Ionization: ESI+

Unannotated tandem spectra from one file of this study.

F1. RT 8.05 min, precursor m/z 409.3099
- big peaks (over 50%): 284.295, 409.310
- mid-size peaks (15 to 50%): 285.298

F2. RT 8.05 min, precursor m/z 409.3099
- big peaks (over 50%): 69.070, 409.307

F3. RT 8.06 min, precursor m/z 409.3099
- big peaks (over 50%): 409.309

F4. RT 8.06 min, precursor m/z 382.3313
- big peaks (over 50%): 382.331

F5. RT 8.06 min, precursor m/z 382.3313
- big peaks (over 50%): 382.331
- mid-size peaks (15 to 50%): 126.091
- small peaks (up to 15%): 98.096

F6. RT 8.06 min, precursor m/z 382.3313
- big peaks (over 50%): 382.331

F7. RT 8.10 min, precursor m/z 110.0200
- big peaks (over 50%): 110.020
- small peaks (up to 15%): 109.022

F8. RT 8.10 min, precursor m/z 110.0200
- big peaks (over 50%): 87.004, 110.020
- mid-size peaks (15 to 50%): 77.999
- small peaks (up to 15%): 42.034, 68.993, 90.008, 98.014, 99.014

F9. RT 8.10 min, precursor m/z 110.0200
- big peaks (over 50%): 87.004, 110.020
- mid-size peaks (15 to 50%): 77.999
- small peaks (up to 15%): 42.034, 68.993, 89.008, 90.008, 98.014, 99.014

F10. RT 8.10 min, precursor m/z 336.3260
- big peaks (over 50%): 336.326

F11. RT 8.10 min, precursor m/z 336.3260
- big peaks (over 50%): 336.326
- mid-size peaks (15 to 50%): 319.300

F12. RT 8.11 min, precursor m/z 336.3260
- big peaks (over 50%): 336.326
- mid-size peaks (15 to 50%): 319.300

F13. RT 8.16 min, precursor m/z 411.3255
- big peaks (over 50%): 411.326

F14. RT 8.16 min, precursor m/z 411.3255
- big peaks (over 50%): 69.070, 411.325

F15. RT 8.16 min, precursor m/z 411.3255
- big peaks (over 50%): 69.070, 411.324

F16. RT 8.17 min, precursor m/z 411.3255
- big peaks (over 50%): 411.326
- mid-size peaks (15 to 50%): 69.070

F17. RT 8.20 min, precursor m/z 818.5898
- big peaks (over 50%): 818.590

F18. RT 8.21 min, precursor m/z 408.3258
- big peaks (over 50%): 408.326

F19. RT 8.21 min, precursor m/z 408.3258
- big peaks (over 50%): 408.326
- mid-size peaks (15 to 50%): 69.070

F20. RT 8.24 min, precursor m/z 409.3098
- big peaks (over 50%): 409.310

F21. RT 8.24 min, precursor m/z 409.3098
- big peaks (over 50%): 409.311

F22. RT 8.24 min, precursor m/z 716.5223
- big peaks (over 50%): 716.522

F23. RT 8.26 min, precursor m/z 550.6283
- big peaks (over 50%): 550.629
- small peaks (up to 15%): 61.181, 298.347

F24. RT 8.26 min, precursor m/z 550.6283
- big peaks (over 50%): 550.628
- small peaks (up to 15%): 61.181

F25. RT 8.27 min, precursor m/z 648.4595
- big peaks (over 50%): 648.460

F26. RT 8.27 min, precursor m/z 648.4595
- big peaks (over 50%): 184.073, 648.458

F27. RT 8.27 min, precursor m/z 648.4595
- big peaks (over 50%): 184.073, 648.458

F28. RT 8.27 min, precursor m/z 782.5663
- big peaks (over 50%): 782.566

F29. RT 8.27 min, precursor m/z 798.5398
- big peaks (over 50%): 798.540
- mid-size peaks (15 to 50%): 739.467

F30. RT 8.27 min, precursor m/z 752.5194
- big peaks (over 50%): 752.519

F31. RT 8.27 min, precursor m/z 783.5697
- big peaks (over 50%): 782.566
- mid-size peaks (15 to 50%): 783.570

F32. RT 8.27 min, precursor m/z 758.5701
- big peaks (over 50%): 184.074, 758.569

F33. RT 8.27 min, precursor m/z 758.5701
- big peaks (over 50%): 184.073, 758.569

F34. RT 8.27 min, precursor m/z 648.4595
- big peaks (over 50%): 184.073, 648.454
- small peaks (up to 15%): 86.096

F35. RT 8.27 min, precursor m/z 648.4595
- big peaks (over 50%): 184.073, 648.458

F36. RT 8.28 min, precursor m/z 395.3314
- big peaks (over 50%): 69.070
- mid-size peaks (15 to 50%): 395.330

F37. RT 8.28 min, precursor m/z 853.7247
- big peaks (over 50%): 853.724

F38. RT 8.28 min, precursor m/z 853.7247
- big peaks (over 50%): 853.723

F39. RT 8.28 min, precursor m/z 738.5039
- big peaks (over 50%): 738.503

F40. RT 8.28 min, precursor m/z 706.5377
- big peaks (over 50%): 706.538

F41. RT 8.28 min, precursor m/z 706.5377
- big peaks (over 50%): 184.073, 706.537

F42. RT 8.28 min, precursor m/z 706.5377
- big peaks (over 50%): 184.074, 706.533

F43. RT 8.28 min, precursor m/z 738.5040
- big peaks (over 50%): 738.504
- mid-size peaks (15 to 50%): 164.008

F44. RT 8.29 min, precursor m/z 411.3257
- big peaks (over 50%): 411.326

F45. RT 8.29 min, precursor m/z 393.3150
- big peaks (over 50%): 393.315
- mid-size peaks (15 to 50%): 69.070

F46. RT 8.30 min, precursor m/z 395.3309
- big peaks (over 50%): 69.070, 395.330

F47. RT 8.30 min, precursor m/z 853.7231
- big peaks (over 50%): 853.722
- small peaks (up to 15%): 94.859

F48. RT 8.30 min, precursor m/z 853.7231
- big peaks (over 50%): 853.723
- small peaks (up to 15%): 94.859

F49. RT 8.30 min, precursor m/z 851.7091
- big peaks (over 50%): 851.709
- small peaks (up to 15%): 94.635, 578.520

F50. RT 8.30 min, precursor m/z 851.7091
- big peaks (over 50%): 851.709
- small peaks (up to 15%): 94.635, 578.520

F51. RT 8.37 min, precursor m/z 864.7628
- big peaks (over 50%): 575.503, 780.551
- mid-size peaks (15 to 50%): 547.472

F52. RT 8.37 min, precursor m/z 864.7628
- big peaks (over 50%): 575.503, 780.550

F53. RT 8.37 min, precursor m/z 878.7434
- big peaks (over 50%): 547.472
- small peaks (up to 15%): 95.085

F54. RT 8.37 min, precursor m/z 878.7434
- big peaks (over 50%): 547.472
- small peaks (up to 15%): 95.085

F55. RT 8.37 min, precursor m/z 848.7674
- big peaks (over 50%): 848.767

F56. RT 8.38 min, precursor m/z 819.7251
- big peaks (over 50%): 184.073
- mid-size peaks (15 to 50%): 547.472, 548.476
- small peaks (up to 15%): 185.077

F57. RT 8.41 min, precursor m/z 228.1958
- big peaks (over 50%): 228.196

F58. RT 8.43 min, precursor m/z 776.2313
- big peaks (over 50%): 776.232

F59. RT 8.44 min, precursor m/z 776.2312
- big peaks (over 50%): 184.073, 371.101

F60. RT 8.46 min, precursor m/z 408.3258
- big peaks (over 50%): 408.326
